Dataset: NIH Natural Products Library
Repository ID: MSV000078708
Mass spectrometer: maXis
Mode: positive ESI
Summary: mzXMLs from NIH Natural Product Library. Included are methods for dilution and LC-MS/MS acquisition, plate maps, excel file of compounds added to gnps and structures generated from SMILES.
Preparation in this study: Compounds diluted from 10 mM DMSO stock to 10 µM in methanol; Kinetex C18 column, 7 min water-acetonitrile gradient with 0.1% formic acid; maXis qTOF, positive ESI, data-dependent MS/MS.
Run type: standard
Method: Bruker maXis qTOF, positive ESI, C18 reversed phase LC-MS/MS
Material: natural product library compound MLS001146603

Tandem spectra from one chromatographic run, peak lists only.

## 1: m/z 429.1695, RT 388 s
98.9923 21
134.0159 19
135.1750 20
138.9848 15
142.9356 19
150.0631 20
179.9948 19
180.9466 31
234.9950 18
242.8471 3
261.9207 19
265.2780 8
275.9971 26
293.1789 30
302.0508 28
311.2948 100
311.3428 10
312.3038 12
321.2071 14
339.1613 29
341.8091 17
423.7673 12

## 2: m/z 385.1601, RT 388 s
105.0649 77
129.9892 87
180.9413 60
191.1420 81
218.0937 75
221.0487 58
259.1467 10
295.8670 27
301.0295 10
322.2138 60
324.3176 73
383.3037 100

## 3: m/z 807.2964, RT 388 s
156.9898 13
158.9585 20
169.2006 10
193.0066 10
239.8896 14
248.2753 9
292.2255 10
337.1812 9
364.7030 12
364.7714 9
373.1473 9
385.1724 12
388.8097 9
508.6996 11
521.9553 10
535.0269 9
536.7961 10
537.3921 100
538.3960 17
539.3946 14
600.1155 10
687.3642 10

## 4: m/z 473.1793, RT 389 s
116.0545 94
126.1223 87
172.1178 92
191.1502 87
217.1102 77
253.0934 53
284.9228 87
303.1691 55
340.2287 79
344.8405 72
349.0629 72
371.1700 28
388.1585 87
403.1898 100
419.2481 49
470.3353 89
470.8275 17
471.3286 87

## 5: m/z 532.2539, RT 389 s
132.0783 25
133.9790 33
143.0160 100
144.0131 21
164.8716 18
189.9163 20
210.9665 18
217.1043 18
230.1599 29
242.1049 27
342.8254 23
352.1000 36
356.2050 25
357.1522 23
387.1592 24
387.1984 18
404.1855 20
419.1544 18
448.1920 24
450.2885 30
473.3183 27
515.3603 23

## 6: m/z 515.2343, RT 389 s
105.0019 20
106.9954 7
115.0217 39
125.0495 9
128.9543 8
133.0311 31
135.0293 7
137.0185 7
143.0166 100
143.9009 7
144.0202 29
145.0108 15
155.0606 8
161.0255 8
176.0277 7
179.1041 7
189.1578 9
195.0971 7
280.0191 7
289.1207 7
301.9920 8
513.0406 7

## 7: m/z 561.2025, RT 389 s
150.9763 72
170.0872 77
220.9333 100
226.0748 26
239.0426 79
243.9479 30
249.1699 40
265.1581 75
297.0698 53
300.9104 58
352.2233 67
371.1585 65
372.8898 26
394.6593 44
407.3327 91
449.1153 47
503.3674 47
554.7147 65
555.9764 60
557.9962 75
559.3873 51
561.2071 95

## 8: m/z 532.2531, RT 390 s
115.0212 88
133.0258 90
143.0163 100
161.0303 81
162.0345 81
210.0166 100
212.1592 71
220.9452 81
234.9950 69
304.1888 60
313.1400 67
344.2125 45
385.1685 93
401.1942 29
404.2096 31
475.7028 38
492.1645 60
497.3129 88
507.6991 86
529.3474 60

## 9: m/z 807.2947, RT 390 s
125.0161 27
217.8763 37
273.7698 20
285.0606 27
295.1519 36
334.1293 35
343.2346 33
366.0002 30
371.1700 38
375.9437 31
386.1808 22
458.8089 20
470.2792 21
488.9377 21
507.1476 24
522.6785 22
537.1927 22
537.3961 100
538.3920 43
539.3948 21
579.0032 28
713.8240 22

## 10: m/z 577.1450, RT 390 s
131.1057 28
168.9289 24
170.9396 28
180.9306 20
186.9471 29
222.9466 27
235.9142 19
240.9559 79
242.9566 20
297.2516 23
308.8615 18
321.2463 26
371.1525 25
374.1591 21
387.2571 20
393.2096 24
409.1347 23
409.6658 27
411.1495 24
419.2400 22
520.8282 24
575.4146 100

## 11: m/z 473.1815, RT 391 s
149.0262 78
174.0789 80
175.1072 100
200.8627 63
213.8350 74
260.9389 80
271.1545 90
274.9794 76
305.1542 78
306.7730 73
312.3196 69
317.2206 92
327.2273 92
329.2032 76
330.8881 94
356.6593 82
367.1736 78
409.1741 84
453.0883 82
468.1663 100
471.3239 65
471.3541 90

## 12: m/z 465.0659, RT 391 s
105.8619 11
147.1250 14
161.0175 12
181.1286 11
190.9080 12
193.7759 11
257.0456 49
258.0215 12
258.0522 13
267.0734 13
285.0394 100
286.0413 43
294.0653 13
294.9799 12
299.0545 18
324.0739 12
341.1053 63
353.0901 11
383.1397 11
409.1567 41
410.1812 18
431.2734 12

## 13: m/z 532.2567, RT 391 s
124.1163 73
143.0187 78
144.0249 100
145.9829 58
155.1547 49
161.0251 44
216.9956 69
222.9107 69
277.1388 61
282.1009 68
299.0521 63
301.2347 59
340.2578 58
343.0795 54
372.1634 46
385.1769 56
395.0149 53
422.8047 93
425.3294 93
437.3118 49
526.3199 59
529.3901 88

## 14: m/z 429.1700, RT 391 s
113.1356 44
132.0782 38
162.0952 39
165.0913 39
196.9722 52
207.2337 44
213.0325 39
235.9966 42
295.7127 34
298.2989 22
305.1056 36
309.2740 39
311.2943 100
312.2914 48
313.3017 54
364.3379 36
371.1382 46
371.1664 51
383.3150 42
387.1393 42
411.2863 48
425.8056 20

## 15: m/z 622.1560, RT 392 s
140.9626 45
166.9377 30
197.9567 34
226.9553 23
234.9856 36
240.9592 71
242.9604 55
244.9590 28
334.1253 38
371.1581 24
410.1408 23
411.1457 86
412.1546 27
427.2525 25
429.7615 27
474.3229 40
537.3997 53
538.3947 50
579.3268 30
580.3395 38
619.4210 100
620.4487 54

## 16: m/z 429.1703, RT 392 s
118.0417 86
131.0509 75
161.0478 70
162.9731 49
190.8695 56
201.0009 65
226.2392 74
260.7200 100
272.8449 56
277.7222 75
288.8091 91
310.1952 67
311.2937 58
312.2845 54
317.0682 47
331.1271 51
362.8919 81
364.6798 75
372.1595 51
380.7825 63
390.7897 75
394.2083 60

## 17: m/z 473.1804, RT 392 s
133.0636 62
184.9792 64
216.9780 51
239.0670 24
265.0508 69
280.9755 67
335.3014 69
371.2502 75
377.1599 38
400.0783 53
403.0576 18
403.1015 62
417.2736 69
421.1652 51
421.2673 33
444.3193 75
452.8638 49
467.3570 33
471.3065 100
471.5182 56

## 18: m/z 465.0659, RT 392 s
104.1021 8
187.0367 9
201.0558 16
253.0457 9
257.0453 20
270.0512 10
285.0397 100
286.0431 36
287.0473 13
288.0570 9
299.0522 11
301.0758 9
312.0734 9
323.0977 10
340.9593 9
341.0993 73
342.1031 11
364.0757 9
383.1591 9
409.1629 23
410.1585 12
463.2928 8

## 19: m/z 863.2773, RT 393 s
118.0007 24
236.9974 23
237.9113 21
257.2005 23
264.9277 19
301.7081 21
339.1536 22
344.2416 19
349.1765 100
349.2150 31
349.2671 19
350.1799 29
350.2587 21
404.7335 19
455.8759 22
467.8692 24
518.1422 19
528.8250 26
537.3876 78
537.4551 22
538.4061 32
861.5088 19

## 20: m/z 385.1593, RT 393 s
136.9834 100
247.1286 85
258.1685 22
272.2272 74
294.8337 76
345.2320 76
380.9884 26
382.9839 96

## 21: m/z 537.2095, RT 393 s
128.9836 59
162.9681 53
177.0510 76
199.0869 59
201.0208 58
217.1247 69
219.1029 52
234.9933 53
250.1918 75
275.3030 56
281.8169 55
298.9455 52
313.0764 65
359.2388 59
369.2075 76
370.2132 100
376.9822 53
395.1851 59
417.1274 61
477.0665 59
528.9121 73
534.4006 61

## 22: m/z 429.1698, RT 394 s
105.0730 41
156.9548 38
160.9519 26
164.9814 46
165.1016 25
169.9859 14
174.1525 25
181.8204 34
190.0318 38
226.9613 31
242.2131 34
307.0730 29
311.2918 100
324.9273 10
333.7981 40
342.1107 29
351.2041 41
376.2059 27
387.1277 31
424.5049 14
425.3664 21
426.8495 29

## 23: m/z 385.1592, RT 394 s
107.8473 67
158.0138 65
178.0481 100
182.0512 88
190.8861 65
205.1146 22
207.0533 55
253.1091 82
325.3393 55
350.8610 73
368.3759 61
380.7943 41

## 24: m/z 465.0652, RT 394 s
144.9220 8
186.9823 10
187.0558 9
187.0857 9
203.0037 8
219.2473 9
224.9031 9
227.1473 8
241.0406 14
257.0453 41
284.9242 8
285.0388 100
287.0388 13
294.0552 10
299.0533 9
335.0793 9
341.0999 48
353.0957 24
397.1635 12
408.4981 8
409.1657 22
410.1692 12

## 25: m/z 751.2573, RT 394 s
210.0972 49
218.9203 49
225.1211 54
242.9943 60
327.8361 55
335.0611 55
371.1609 49
379.7033 58
381.2216 88
399.1992 63
537.3977 100
538.4109 49
539.3864 55
547.3468 96
553.3652 49
687.2698 64
709.3727 58
710.3872 76
711.4167 70
712.4114 69
713.3450 51
749.4208 64

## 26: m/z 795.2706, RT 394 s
121.0250 45
129.9959 54
141.9877 70
226.9613 57
234.8606 46
339.1574 46
371.1732 65
383.1632 46
400.4687 55
417.2087 41
439.1535 47
479.0944 42
533.0672 42
537.3884 100
538.3970 96
539.4135 65
540.4309 62
609.7978 41
611.1993 51
770.2845 42
779.5256 45
793.5243 41

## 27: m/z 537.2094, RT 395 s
113.0468 58
143.0210 61
144.9626 74
169.0217 76
170.9315 58
198.9911 82
216.9839 69
233.7301 100
237.9848 71
300.6785 60
326.7842 71
327.0865 71
337.3706 65
360.9189 74
369.2104 82
371.1953 65
385.1726 69
403.1770 61
482.2878 73
498.3065 63
501.6620 63
506.0536 71

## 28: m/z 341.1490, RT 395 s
162.9653 34
216.9837 55
218.9995 100
238.0124 55
282.2878 68
304.1430 9

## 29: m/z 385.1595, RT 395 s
97.0650 79
107.9670 100
189.1300 75
206.0975 94
216.9749 19
222.8421 71
234.9793 71
252.0523 71
271.1149 88
283.2651 60
321.1351 61
365.1437 75

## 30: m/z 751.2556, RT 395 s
134.0870 56
197.2487 65
333.1216 64
351.1364 44
392.8576 50
453.8592 51
456.2325 53
472.1533 54
487.1560 50
498.9510 56
537.3900 100
539.3896 58
568.1155 53
579.3038 47
599.7877 46
709.3936 96
710.3332 44
710.3870 46
712.3397 56
712.3812 92
739.1523 46
749.5452 51

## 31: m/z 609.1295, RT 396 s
129.9957 73
160.9265 75
224.9088 67
226.9460 62
268.0139 65
273.9142 75
282.2711 64
300.0680 67
301.0686 65
320.9746 69
353.3328 85
355.0826 69
370.2036 87
400.9781 65
481.3486 100
537.3966 73
538.3838 62
539.3888 62
560.5979 75
605.4091 64
607.3577 65
607.4254 87

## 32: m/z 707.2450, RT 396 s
107.9712 64
158.9707 100
201.9471 61
213.9425 61
221.1282 92
229.9391 71
233.0946 85
282.9068 73
286.0185 71
375.1870 68
397.7088 63
399.1986 69
527.2877 61
529.1174 66
530.1755 58
537.3968 66
540.3469 64
621.2723 73
660.6353 68
671.9219 64
698.9324 66
703.2853 81

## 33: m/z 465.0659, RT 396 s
121.9286 6
131.0440 6
133.0772 6
137.9050 6
160.0795 6
188.0477 6
257.0464 19
259.0389 6
260.0393 6
267.0992 6
273.0395 6
285.0392 100
285.7931 6
286.0440 42
287.0432 9
299.0629 8
309.0743 7
323.0836 10
341.1009 34
342.1061 6
409.1679 8
463.2696 8

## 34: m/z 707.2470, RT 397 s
240.9229 42
294.9326 55
321.2279 42
357.2306 63
372.2015 47
377.1673 45
405.6506 53
418.2007 53
454.6525 44
471.5611 52
509.7092 45
537.3948 100
541.3098 51
550.1715 44
607.2147 45
627.0652 56
627.1549 42
663.4930 55
676.8838 48
692.9890 51
705.1974 51
705.4940 45

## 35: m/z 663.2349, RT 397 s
120.0067 76
133.0841 83
153.0102 93
226.9671 76
321.0282 88
346.9497 68
361.9330 73
371.1463 75
397.3042 68
441.7301 85
448.7686 61
481.2623 93
539.4067 100
547.0668 69
562.3477 73
594.1131 88
603.3220 68
609.6988 64
627.0652 85
643.6147 66
650.1649 78
655.2292 71

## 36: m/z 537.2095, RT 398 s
126.9508 52
145.9713 58
206.9965 74
234.9985 56
260.7082 53
265.9693 62
289.7679 52
313.9933 64
327.3433 53
327.8837 53
341.1183 63
369.2152 100
382.0078 64
384.1074 63
402.7590 60
409.1872 53
414.1176 58
443.7208 56
463.2026 82
497.4335 62
519.4219 53
526.8373 59

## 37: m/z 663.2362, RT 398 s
112.0082 31
241.1431 38
302.1308 35
328.9693 61
372.0146 34
400.8202 30
407.0843 36
434.4334 32
464.2397 48
481.2597 100
499.2507 39
516.1115 34
519.0319 43
523.1390 39
558.1287 33
577.1092 32
594.5518 38
617.4507 32
630.1661 41
661.4257 33
661.5646 32
663.2389 46

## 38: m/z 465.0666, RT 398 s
201.0561 6
229.0565 6
230.0607 6
257.0445 23
269.0479 7
273.0370 5
285.0392 100
286.0450 17
287.0569 18
288.0619 5
297.0365 19
298.0396 5
299.0497 9
300.1794 5
323.0863 6
327.0913 10
341.1026 21
342.1074 9
353.1013 28
354.1071 6
365.1560 6
409.1660 15

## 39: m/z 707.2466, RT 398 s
193.0097 43
226.9319 56
243.1655 48
312.1516 61
404.1822 51
413.2838 67
419.3792 46
431.9438 66
537.3954 100
538.4011 87
539.3889 54
565.1187 43
572.2855 44
591.3726 52
592.0891 61
613.6633 43
621.4035 48
649.8322 44
662.4396 38
684.2225 43
686.9218 62
705.3953 46

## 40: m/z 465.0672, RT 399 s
213.0582 4
241.0497 5
257.0439 4
269.0446 14
271.0569 3
283.0600 4
285.0392 13
286.0431 3
297.0400 89
298.0427 20
299.0544 11
307.0972 2
311.0552 10
325.0695 3
325.1082 5
341.1036 3
353.1028 100
354.1053 22
355.1104 4
409.1646 25
410.1643 8
411.1687 2

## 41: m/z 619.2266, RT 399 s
121.1018 21
146.9391 22
228.2016 17
234.9615 18
240.9599 100
242.9562 18
298.1927 18
358.0858 20
373.2744 17
381.7702 22
409.1305 21
437.2235 29
465.0715 19
511.1897 20
537.3831 20
538.4115 18
538.7394 22
545.7654 19
563.0949 18
577.3256 25
579.3307 21
617.4172 25

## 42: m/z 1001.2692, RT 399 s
537.3948 100
538.3965 47
539.3965 16
540.3982 2

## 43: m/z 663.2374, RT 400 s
123.0302 54
197.0954 57
215.2667 48
219.1444 61
235.9021 57
242.9574 62
257.1849 77
347.0543 38
377.0561 43
385.1687 55
488.7971 100
496.3416 45
521.1737 45
548.0414 66
640.3383 61
640.7262 61
643.0306 52
643.4041 54
651.9946 41
660.3096 46
661.0156 59
661.4250 54

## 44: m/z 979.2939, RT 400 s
165.0174 3
200.2260 3
257.0445 4
261.8338 3
279.2704 4
285.0412 5
285.0775 3
297.0418 8
298.0500 5
299.0457 5
341.1069 6
353.0999 42
354.1057 12
355.1064 4
409.1640 92
410.1684 35
411.1767 8
465.2254 100
465.8811 4
466.2273 36
466.3214 4
467.2292 3

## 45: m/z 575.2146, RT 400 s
144.0204 65
164.0652 87
177.0803 81
197.9066 100
222.9616 76
228.0122 98
240.9568 91
241.9564 87
243.9542 76
311.3044 83
346.1132 78
371.1740 74
393.2137 96
409.1609 81
453.0339 70
470.2449 67
520.6105 74
535.9529 81
556.9297 69
561.0141 69
573.3882 72
573.4424 94

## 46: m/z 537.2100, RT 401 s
121.1015 58
140.0212 61
156.0782 60
156.8724 54
236.0056 81
263.9405 74
285.8836 65
326.9175 56
329.0441 57
355.1985 53
367.1047 60
369.2062 100
372.2515 60
381.1008 57
389.1663 54
431.9012 58
433.0559 67
434.0505 58
445.2593 56
461.1773 69
493.8164 74
522.9780 56

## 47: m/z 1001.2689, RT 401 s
492.4728 2
537.3937 100
538.3940 40
539.3954 13

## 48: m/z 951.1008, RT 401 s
193.0533 9
216.9222 10
238.1384 13
327.9980 12
353.0973 9
354.1136 13
367.4480 9
409.1577 10
431.1624 12
432.2859 11
437.2242 14
439.2616 10
447.1849 10
485.2385 11
487.0201 9
487.2075 100
488.2037 22
489.2130 17
490.2317 10
505.2234 10
506.2195 18
537.3917 21

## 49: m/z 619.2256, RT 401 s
124.9336 14
144.9698 15
177.9497 13
189.1356 19
198.9379 15
240.9597 100
241.9663 27
273.0388 23
341.2532 15
403.1892 15
409.1514 30
410.1554 20
411.1892 15
412.1422 11
510.1992 17
531.0870 15
534.3358 14
537.3932 16
571.2034 16
577.3234 18
578.3560 13
579.3312 12

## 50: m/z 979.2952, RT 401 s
135.0059 3
162.0444 4
182.0564 3
195.0384 3
256.9355 3
285.0437 5
287.0429 4
297.0404 5
323.7692 3
327.0171 4
341.1008 12
353.1011 47
354.1040 21
408.0232 4
409.1636 100
410.1660 25
421.1854 3
463.4239 4
465.2268 69
466.2261 17
467.2375 6
838.8995 3

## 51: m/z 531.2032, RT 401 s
98.1149 34
143.0194 100
170.0740 30
185.0197 31
189.1438 27
216.9486 29
231.1298 27
235.0021 41
255.2316 31
297.0325 34
304.1397 29
317.2346 29
329.2355 33
353.1050 28
363.0130 38
368.2114 31
374.8634 45
409.1565 48
490.3154 29
505.2751 31
520.1237 32
524.0938 27

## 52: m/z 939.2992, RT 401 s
129.9867 32
160.9720 38
203.0518 40
285.1475 44
294.8715 38
345.2577 33
349.3153 40
373.1506 29
379.9254 30
421.2330 32
422.2135 76
424.2380 29
425.2045 100
460.9850 33
466.2259 30
486.8400 39
525.1696 30
537.3953 55
538.3897 46
817.2910 30
855.3797 35
937.5204 30

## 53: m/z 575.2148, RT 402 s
140.9509 41
186.9400 37
188.9470 33
191.0292 37
240.9579 100
304.3311 40
311.2901 48
316.3141 36
320.3836 40
376.8588 31
393.2294 30
400.2260 54
409.1507 37
411.1939 35
449.4105 34
453.2497 34
488.1107 38
489.3427 33
534.8151 34
543.8466 31
550.3685 51
573.3891 53

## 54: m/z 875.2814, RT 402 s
113.0616 9
158.9660 10
173.8612 12
175.9142 8
189.1279 18
197.7917 10
205.0564 10
229.0230 9
243.9426 9
264.1090 11
277.1291 9
357.1606 12
360.2658 9
361.1768 70
362.1774 30
363.1934 9
363.2198 10
537.3927 100
538.3948 43
538.4482 9
539.4039 15
540.3992 9

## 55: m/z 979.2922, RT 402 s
188.0808 10
228.9052 10
285.0375 15
297.3168 10
298.0517 10
314.1903 10
341.0995 15
353.0995 46
354.1095 15
369.6646 11
377.3419 10
397.1624 13
398.9489 12
409.1644 90
410.1683 61
462.2810 16
465.2245 100
466.2335 32
467.2270 25
485.8400 10
537.3873 13
537.4074 12

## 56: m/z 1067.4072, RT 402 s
134.9992 15
196.9557 18
239.0826 12
243.9385 16
351.9133 18
385.1607 16
402.2153 18
425.1697 15
460.8190 14
465.2644 16
537.3896 19
538.1064 17
538.4005 28
539.4022 12
550.2985 17
551.4068 16
553.3640 100
554.3706 29
555.3646 19
609.7932 21
612.0610 15
626.1047 24

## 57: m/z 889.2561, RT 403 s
203.0577 17
291.0699 18
313.1786 16
329.2468 14
335.0394 14
371.1562 39
372.1794 13
373.1572 19
374.3132 12
375.2147 12
376.3297 24
377.1485 12
377.2878 16
420.0064 13
487.3107 13
537.3931 100
538.3905 56
539.4069 31
542.7424 14
581.8225 14
643.4794 23
781.6280 16

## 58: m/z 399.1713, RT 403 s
98.9943 100
283.2623 48
299.0868 61
311.3077 24
319.7819 53
329.1963 73
379.1922 65
397.3049 42

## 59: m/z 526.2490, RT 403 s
133.0660 81
180.1657 100
181.9976 77
249.1039 75
268.0992 73
276.0368 37
280.2156 90
288.9109 44
457.1691 38
457.2201 81
473.8033 67
523.4568 60

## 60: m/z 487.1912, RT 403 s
109.1076 67
128.9543 87
173.0748 79
240.9635 76
284.0030 64
307.0348 51
317.1819 56
346.8984 76
355.1353 59
359.0768 75
418.4457 27
434.5281 60
441.7100 49
445.1172 37
457.8374 59
458.4381 100
463.5103 44
466.4415 67
472.1413 57
484.3452 41
485.2209 78
485.2874 43

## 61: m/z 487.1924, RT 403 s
122.1067 53
171.9766 49
178.9281 61
185.1064 53
185.1334 46
230.9242 47
231.2328 68
239.7413 46
305.1514 93
308.2946 47
316.3385 47
318.2032 100
384.0790 59
386.6694 57
391.2264 57
404.6533 47
409.8747 57
412.0292 59
415.1093 74
424.9968 49
426.7876 49
472.8069 46

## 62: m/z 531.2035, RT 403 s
111.0432 75
135.0961 100
143.0201 95
144.9603 72
174.8701 60
177.1594 65
184.8871 66
187.1428 58
199.0979 68
204.9478 69
208.2261 68
237.0954 77
270.2441 58
329.7594 68
350.1826 71
370.1503 68
385.1658 58
386.1803 63
403.1693 74
416.9604 69
437.9778 62
493.1577 58

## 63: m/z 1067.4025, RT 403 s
188.0287 8
216.9281 8
311.2827 8
347.8810 10
401.1259 12
420.8874 9
434.2082 9
508.9279 8
509.1838 10
537.3878 23
538.3956 11
549.1779 10
551.3999 17
552.4055 8
553.3647 100
554.3723 37
554.4191 11
555.3685 22
556.4404 9
557.3609 8
599.3008 11
602.2521 9
